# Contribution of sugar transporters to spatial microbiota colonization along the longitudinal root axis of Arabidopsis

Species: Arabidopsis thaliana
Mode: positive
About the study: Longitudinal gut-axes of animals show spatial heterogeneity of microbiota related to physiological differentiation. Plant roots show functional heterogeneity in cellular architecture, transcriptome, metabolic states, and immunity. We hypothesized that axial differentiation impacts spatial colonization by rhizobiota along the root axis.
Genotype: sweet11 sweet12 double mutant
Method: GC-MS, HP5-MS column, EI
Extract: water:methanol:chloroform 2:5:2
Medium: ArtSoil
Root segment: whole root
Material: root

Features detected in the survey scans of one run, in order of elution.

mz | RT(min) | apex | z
168.0 | 6.99 | 1.9e3 | -
113.1 | 6.99 | 7.8e3 | -
161.0 | 7.00 | 2.3e3 | -
114.0 | 7.00 | 3.8e3 | -
100.0 | 7.00 | 2.6e3 | -
144.0 | 7.00 | 1.8e3 | -
162.0 | 7.00 | 1.4e3 | -
210.0 | 7.00 | 8.8e3 | -
171.1 | 7.00 | 8.7e3 | 1
68.0 | 7.00 | 7.8e3 | -
212.1 | 7.00 | 6.6e3 | 1
143.0 | 7.00 | 5.5e3 | -
220.0 | 7.00 | 3.9e3 | -
99.0 | 7.00 | 2.8e3 | -
71.0 | 7.00 | 2.7e3 | -
112.0 | 7.00 | 2.6e3 | -
102.0 | 7.00 | 2.2e3 | -
206.0 | 7.00 | 1.9e3 | -
167.0 | 7.00 | 1.7e3 | -
181.0 | 7.00 | 1.5e3 | -
156.0 | 7.01 | 4.9e3 | 1
109.0 | 7.01 | 4.9e3 | -
195.0 | 7.01 | 3.0e3 | -
252.0 | 7.01 | 2.9e3 | -
185.0 | 7.01 | 2.6e3 | -
120.0 | 7.01 | 2.4e3 | -
196.0 | 7.01 | 1.6e3 | -
219.0 | 7.01 | 2.8e3 | -
191.0 | 7.01 | 2.8e3 | -
175.0 | 7.01 | 1.8e3 | -
190.1 | 7.02 | 4.9e3 | -
204.0 | 7.02 | 2.7e3 | -
145.0 | 7.02 | 2.5e3 | -
205.0 | 7.02 | 2.3e3 | -
189.0 | 7.02 | 1.9e3 | -
116.0 | 7.02 | 1.8e3 | -
173.0 | 7.03 | 2.3e3 | 1
95.0 | 7.05 | 2.1e3 | -
125.0 | 7.05 | 6.4e3 | -
169.0 | 7.05 | 4.2e3 | 1
162.0 | 7.05 | 1.3e3 | -
225.0 | 7.05 | 4.5e3 | -
221.1 | 7.05 | 2.8e3 | 1
92.0 | 7.08 | 1.8e3 | -
150.0 | 7.09 | 6.8e3 | -
121.9 | 7.09 | 2.2e3 | -
151.0 | 7.09 | 2.2e3 | -
111.0 | 7.09 | 1.3e3 | -
113.0 | 7.14 | 6.9e3 | -
129.0 | 7.14 | 5.1e3 | -
128.0 | 7.14 | 2.1e3 | -
176.0 | 7.14 | 1.1e4 | -
85.1 | 7.14 | 9.5e3 | -
99.1 | 7.14 | 8.9e3 | -
151.0 | 7.14 | 7.6e3 | -
114.0 | 7.14 | 7.3e3 | -
189.1 | 7.14 | 6.8e3 | -
165.0 | 7.14 | 5.8e3 | 1
143.0 | 7.14 | 5.5e3 | -
68.0 | 7.14 | 1.3e3 | -
84.0 | 7.14 | 3.3e3 | -
137.0 | 7.14 | 2.1e3 | -
233.1 | 7.14 | 1.4e3 | -
177.0 | 7.15 | 5.4e3 | 1
250.9 | 7.16 | 2.0e3 | 1
322.9 | 7.16 | 1.8e3 | 1
248.9 | 7.16 | 1.8e3 | -
154.0 | 7.16 | 2.2e3 | -
339.0 | 7.16 | 2.1e3 | -
170.0 | 7.16 | 1.4e3 | -
109.0 | 7.17 | 2.0e3 | -
258.0 | 7.17 | 1.4e3 | 1
81.0 | 7.17 | 1.1e4 | -
111.1 | 7.17 | 8.4e3 | -
83.0 | 7.17 | 1.7e3 | -
124.9 | 7.17 | 1.3e3 | -
113.1 | 7.18 | 6.4e3 | -
112.0 | 7.18 | 2.9e3 | -
98.0 | 7.18 | 2.7e3 | -
142.0 | 7.18 | 7.4e3 | -
145.0 | 7.21 | 1.8e3 | -
101.0 | 7.22 | 7.2e3 | -
116.0 | 7.22 | 4.4e3 | -
173.0 | 7.22 | 3.3e3 | -
129.1 | 7.22 | 5.5e3 | -
160.0 | 7.22 | 2.2e3 | -
111.0 | 7.22 | 3.5e3 | -
82.0 | 7.22 | 1.6e3 | -
67.0 | 7.22 | 1.3e3 | -
165.0 | 7.25 | 2.1e3 | -
234.1 | 7.26 | 2.3e3 | 1
129.0 | 7.27 | 2.0e3 | -
146.1 | 7.28 | 3.8e3 | -
188.0 | 7.28 | 3.5e3 | 1
170.0 | 7.28 | 2.5e3 | -
171.0 | 7.28 | 1.4e3 | -
355.1 | 7.29 | 7.9e3 | -
267.0 | 7.29 | 7.1e3 | 1
356.0 | 7.29 | 3.4e3 | -
165.0 | 7.29 | 3.2e3 | -
357.0 | 7.29 | 1.7e3 | 1
152.0 | 7.29 | 4.8e3 | 1
221.0 | 7.29 | 1.5e3 | -
167.0 | 7.30 | 1.7e3 | 1
191.0 | 7.34 | 4.2e3 | 1
233.0 | 7.35 | 1.3e3 | -
116.0 | 7.35 | 1.9e3 | -
157.0 | 7.36 | 1.2e3 | -
201.1 | 7.38 | 3.0e3 | 1
160.0 | 7.38 | 1.3e3 | -
132.0 | 7.40 | 4.8e3 | -
145.0 | 7.40 | 1.8e3 | -
95.0 | 7.40 | 1.8e3 | -
117.0 | 7.40 | 1.0e4 | -
129.0 | 7.40 | 3.2e3 | -
152.0 | 7.41 | 1.7e3 | -
128.0 | 7.41 | 6.4e3 | -
267.0 | 7.42 | 4.4e3 | 1
355.1 | 7.43 | 4.8e3 | 1
159.0 | 7.44 | 2.9e3 | -
115.0 | 7.44 | 2.8e3 | -
114.0 | 7.45 | 1.6e3 | -
216.0 | 7.45 | 3.4e3 | -
188.1 | 7.45 | 3.4e3 | -
179.0 | 7.45 | 2.7e3 | -
102.0 | 7.46 | 1.7e3 | -
116.0 | 7.46 | 1.4e3 | -
146.0 | 7.46 | 3.0e3 | -
151.0 | 7.46 | 1.3e3 | -
135.9 | 7.47 | 1.9e3 | -
106.0 | 7.47 | 6.8e3 | -
178.0 | 7.47 | 3.4e3 | -
150.0 | 7.47 | 2.4e3 | -
195.1 | 7.48 | 4.9e3 | 1
82.6 | 7.48 | 3.2e3 | -
104.0 | 7.48 | 2.1e3 | -
89.0 | 7.51 | 3.1e3 | -
145.0 | 7.51 | 1.3e3 | -
93.0 | 7.52 | 1.3e3 | -
189.0 | 7.52 | 3.5e3 | -
250.0 | 7.52 | 3.4e3 | -
248.9 | 7.52 | 1.0e4 | -
70.1 | 7.52 | 8.8e3 | -
191.0 | 7.52 | 5.3e3 | 1
267.0 | 7.52 | 4.9e3 | 1
250.9 | 7.52 | 4.7e3 | 1
192.9 | 7.52 | 3.4e3 | 1
205.0 | 7.52 | 3.2e3 | 1
285.0 | 7.52 | 2.5e3 | 1
353.1 | 7.52 | 2.4e3 | 1
176.9 | 7.52 | 1.5e3 | -
221.0 | 7.52 | 1.2e3 | 1
187.1 | 7.53 | 5.8e3 | -
188.1 | 7.53 | 2.8e3 | -
279.0 | 7.53 | 1.2e3 | -
170.0 | 7.53 | 1.5e3 | -
355.0 | 7.55 | 2.0e3 | -
68.1 | 7.56 | 3.6e3 | -
109.0 | 7.56 | 2.9e3 | -
95.0 | 7.56 | 2.1e3 | -
99.0 | 7.56 | 2.0e3 | -
81.0 | 7.56 | 1.7e3 | -
180.1 | 7.56 | 1.2e3 | -
97.1 | 7.56 | 4.9e3 | -
82.1 | 7.56 | 2.6e3 | -
124.0 | 7.56 | 2.4e3 | -
67.0 | 7.56 | 2.3e3 | -
83.1 | 7.56 | 1.6e3 | -
137.0 | 7.56 | 1.6e3 | -
98.0 | 7.57 | 1.9e3 | -
133.0 | 7.57 | 6.0e3 | -
163.0 | 7.57 | 5.9e3 | 1
211.0 | 7.57 | 4.0e3 | 1
256.0 | 7.57 | 3.5e3 | 1
98.1 | 7.57 | 2.2e3 | -
194.9 | 7.57 | 2.3e3 | -
129.0 | 7.58 | 1.5e3 | -
168.0 | 7.60 | 1.3e3 | -
166.0 | 7.60 | 2.9e3 | -
151.0 | 7.61 | 3.6e3 | 1
187.0 | 7.65 | 1.5e3 | -
185.0 | 7.65 | 1.7e3 | -
241.0 | 7.65 | 1.7e3 | 1
355.0 | 7.67 | 2.0e3 | 1
266.9 | 7.67 | 1.6e3 | -
72.1 | 7.68 | 1.1e4 | -
100.0 | 7.68 | 7.7e3 | -
157.0 | 7.68 | 2.3e3 | -
174.0 | 7.68 | 1.5e3 | -
104.0 | 7.68 | 9.4e3 | -
99.0 | 7.68 | 6.9e3 | -
171.1 | 7.68 | 6.8e3 | -
162.1 | 7.68 | 6.3e3 | -
101.0 | 7.68 | 6.2e3 | -
105.0 | 7.68 | 4.8e3 | -
88.0 | 7.68 | 4.2e3 | -
61.0 | 7.68 | 3.7e3 | -
189.0 | 7.68 | 2.9e3 | -
87.0 | 7.68 | 2.8e3 | -
172.0 | 7.68 | 2.4e3 | -
188.0 | 7.68 | 2.1e3 | -
173.0 | 7.68 | 2.1e3 | -
204.0 | 7.68 | 2.0e3 | -
163.0 | 7.68 | 1.4e3 | -
116.0 | 7.68 | 5.4e3 | -
176.0 | 7.68 | 5.2e3 | -
117.0 | 7.68 | 3.6e3 | -
192.0 | 7.68 | 3.1e3 | -
115.0 | 7.68 | 2.5e3 | -
190.1 | 7.68 | 2.1e3 | -
218.0 | 7.68 | 1.9e3 | -
177.0 | 7.68 | 1.5e3 | -
253.0 | 7.70 | 8.5e3 | 1
225.0 | 7.70 | 3.1e3 | 1
236.9 | 7.70 | 2.4e3 | 1
227.0 | 7.70 | 2.0e3 | -
268.0 | 7.70 | 1.3e3 | -
183.0 | 7.72 | 1.4e3 | -
139.0 | 7.72 | 1.1e4 | -
140.0 | 7.72 | 4.1e3 | -
216.0 | 7.72 | 3.0e3 | -
188.0 | 7.72 | 2.2e3 | -
172.0 | 7.72 | 1.3e3 | -
231.0 | 7.73 | 1.2e3 | 1
114.0 | 7.73 | 1.4e3 | -
101.0 | 7.73 | 2.0e3 | -
98.0 | 7.73 | 1.9e3 | -
71.1 | 7.74 | 8.9e3 | -
85.1 | 7.74 | 6.4e3 | -
99.1 | 7.74 | 1.9e3 | -
210.0 | 7.74 | 1.9e3 | -
84.0 | 7.74 | 1.9e3 | -
170.1 | 7.74 | 1.6e3 | -
128.0 | 7.74 | 2.3e3 | -
113.0 | 7.74 | 1.7e3 | -
83.0 | 7.74 | 1.4e3 | -
145.0 | 7.79 | 1.5e3 | -
228.0 | 7.81 | 1.6e3 | -
112.0 | 7.82 | 9.0e3 | 1
181.0 | 7.82 | 6.8e3 | 1
82.0 | 7.82 | 2.1e3 | -
152.0 | 7.82 | 1.4e3 | -
169.0 | 7.83 | 4.7e3 | 1
89.0 | 7.87 | 2.4e3 | -
216.1 | 7.87 | 1.8e3 | -
95.0 | 7.91 | 2.5e3 | -
214.1 | 7.91 | 2.1e3 | -
91.0 | 7.93 | 5.5e3 | -
108.0 | 7.93 | 4.1e3 | -
63.0 | 7.93 | 3.0e3 | -
88.0 | 7.93 | 2.7e3 | -
120.0 | 7.93 | 1.5e3 | -
285.1 | 7.93 | 1.1e4 | 1
72.1 | 7.93 | 1.0e4 | -
116.0 | 7.93 | 4.3e3 | -
86.0 | 7.93 | 2.5e3 | -
198.0 | 7.93 | 2.5e3 | -
195.0 | 7.93 | 2.3e3 | 1
200.0 | 7.93 | 2.3e3 | -
121.0 | 7.93 | 1.4e3 | -
232.0 | 7.93 | 1.3e3 | -
118.0 | 7.93 | 4.9e3 | -
143.0 | 7.93 | 3.8e3 | -
61.0 | 7.93 | 1.9e3 | -
109.0 | 7.93 | 1.8e3 | -
81.0 | 7.93 | 1.6e3 | -
119.0 | 7.93 | 1.6e3 | -
84.0 | 7.94 | 1.5e3 | -
132.0 | 7.94 | 6.1e3 | -
83.1 | 7.94 | 3.3e3 | -
145.0 | 7.94 | 2.2e3 | -
173.0 | 7.94 | 1.7e3 | -
215.1 | 7.94 | 8.5e3 | 1
370.1 | 7.96 | 4.5e3 | -
369.1 | 7.97 | 1.1e4 | -
265.0 | 7.97 | 3.6e3 | 1
371.1 | 7.97 | 3.1e3 | 1
248.9 | 7.97 | 2.0e3 | -
117.0 | 7.97 | 1.1e4 | -
156.0 | 7.98 | 8.7e3 | 1
71.1 | 7.99 | 2.4e3 | -
86.0 | 7.99 | 2.1e3 | -
100.0 | 8.00 | 6.6e3 | -
128.0 | 8.00 | 2.7e3 | -
129.0 | 8.00 | 1.4e3 | -
142.0 | 8.00 | 1.4e3 | -
89.0 | 8.00 | 2.0e3 | -
246.0 | 8.00 | 2.5e3 | 1
101.0 | 8.00 | 2.4e3 | -
139.0 | 8.04 | 1.8e3 | -
193.1 | 8.04 | 8.0e3 | 1
103.0 | 8.04 | 4.9e3 | -
189.0 | 8.04 | 1.9e3 | -
87.0 | 8.05 | 2.6e3 | -
105.0 | 8.05 | 2.7e3 | -
133.0 | 8.05 | 5.2e3 | -
221.0 | 8.08 | 1.7e3 | 1
98.0 | 8.09 | 1.7e3 | -
227.0 | 8.09 | 5.5e3 | 1
97.0 | 8.09 | 2.8e3 | -
217.0 | 8.10 | 2.4e3 | -
143.0 | 8.10 | 1.4e3 | -
125.0 | 8.10 | 1.4e3 | -
210.9 | 8.11 | 1.9e3 | -
159.1 | 8.11 | 1.8e3 | 1
157.0 | 8.13 | 1.5e3 | -
111.0 | 8.13 | 2.7e3 | -
110.0 | 8.15 | 4.1e3 | -
224.0 | 8.15 | 1.5e3 | -
180.0 | 8.15 | 5.8e3 | 1
379.1 | 8.15 | 4.0e3 | 1
322.0 | 8.15 | 2.3e3 | 1
251.0 | 8.16 | 3.5e3 | -
205.0 | 8.16 | 2.9e3 | -
353.0 | 8.16 | 2.3e3 | -
176.9 | 8.16 | 1.5e3 | -
251.9 | 8.16 | 1.4e3 | -
221.0 | 8.16 | 1.4e3 | -
248.9 | 8.17 | 1.0e4 | 1
133.0 | 8.17 | 7.4e3 | -
117.0 | 8.17 | 5.6e3 | -
192.9 | 8.17 | 3.5e3 | 1
285.0 | 8.17 | 2.6e3 | 1
279.0 | 8.17 | 1.5e3 | -
115.0 | 8.17 | 3.5e3 | -
116.0 | 8.17 | 2.1e3 | -
65.1 | 8.17 | 1.9e3 | -
87.9 | 8.17 | 1.6e3 | -
113.0 | 8.17 | 1.6e3 | -
129.0 | 8.17 | 1.2e3 | -
100.0 | 8.18 | 9.2e3 | -
87.0 | 8.18 | 8.6e3 | -
132.0 | 8.18 | 6.9e3 | -
186.0 | 8.18 | 6.3e3 | -
204.1 | 8.18 | 4.7e3 | -
64.0 | 8.18 | 3.6e3 | -
114.0 | 8.18 | 3.1e3 | -
157.0 | 8.18 | 3.1e3 | -
101.0 | 8.18 | 2.8e3 | -
84.0 | 8.18 | 1.6e3 | -
187.0 | 8.18 | 1.6e3 | -
141.0 | 8.18 | 1.6e3 | -
102.0 | 8.18 | 1.4e3 | -
135.0 | 8.18 | 4.1e3 | -
108.0 | 8.19 | 1.5e3 | -
86.0 | 8.19 | 2.4e3 | -
176.1 | 8.19 | 2.2e3 | -
155.0 | 8.21 | 3.1e3 | -
209.0 | 8.21 | 2.6e3 | -
96.0 | 8.21 | 2.2e3 | -
181.0 | 8.22 | 1.6e3 | -
259.0 | 8.22 | 1.5e3 | -
221.0 | 8.23 | 3.0e3 | 1
144.0 | 8.26 | 1.4e3 | -
248.0 | 8.26 | 2.2e3 | 1
101.0 | 8.28 | 9.1e3 | -
115.0 | 8.28 | 3.0e3 | -
205.0 | 8.28 | 2.6e3 | 1
192.0 | 8.28 | 1.6e3 | -
102.0 | 8.28 | 1.6e3 | -
106.0 | 8.28 | 8.1e3 | -
191.0 | 8.28 | 5.2e3 | -
88.1 | 8.28 | 5.1e3 | -
89.0 | 8.28 | 3.5e3 | -
145.0 | 8.28 | 3.1e3 | -
205.1 | 8.28 | 2.3e3 | -
104.0 | 8.28 | 2.2e3 | -
235.1 | 8.28 | 1.8e3 | 1
90.0 | 8.28 | 1.7e3 | -
100.1 | 8.29 | 5.7e3 | -
95.0 | 8.29 | 2.9e3 | -
61.0 | 8.29 | 2.3e3 | -
201.1 | 8.29 | 1.6e3 | -
265.0 | 8.30 | 1.4e3 | -
98.0 | 8.32 | 2.0e3 | -
231.0 | 8.32 | 1.2e3 | -
189.0 | 8.33 | 2.9e3 | -
194.0 | 8.33 | 6.1e3 | -
193.0 | 8.33 | 2.1e3 | -
89.4 | 8.33 | 1.9e3 | -
316.0 | 8.33 | 1.7e3 | 1
336.0 | 8.33 | 9.6e3 | 1
241.0 | 8.33 | 4.4e3 | -
227.0 | 8.33 | 3.0e3 | -
210.9 | 8.33 | 2.5e3 | 1
195.0 | 8.33 | 1.8e3 | -
242.0 | 8.34 | 2.2e3 | -
225.0 | 8.34 | 1.7e3 | -
243.0 | 8.34 | 1.3e3 | -
144.0 | 8.37 | 2.6e3 | -
217.1 | 8.38 | 5.0e3 | 1
114.0 | 8.40 | 1.5e3 | -
209.0 | 8.42 | 1.9e3 | 1
192.9 | 8.42 | 1.4e3 | -
91.0 | 8.43 | 3.9e3 | -
119.0 | 8.43 | 2.5e3 | -
128.0 | 8.43 | 1.7e3 | -
80.1 | 8.43 | 3.0e3 | -
65.1 | 8.43 | 3.0e3 | -
115.0 | 8.44 | 2.7e3 | -
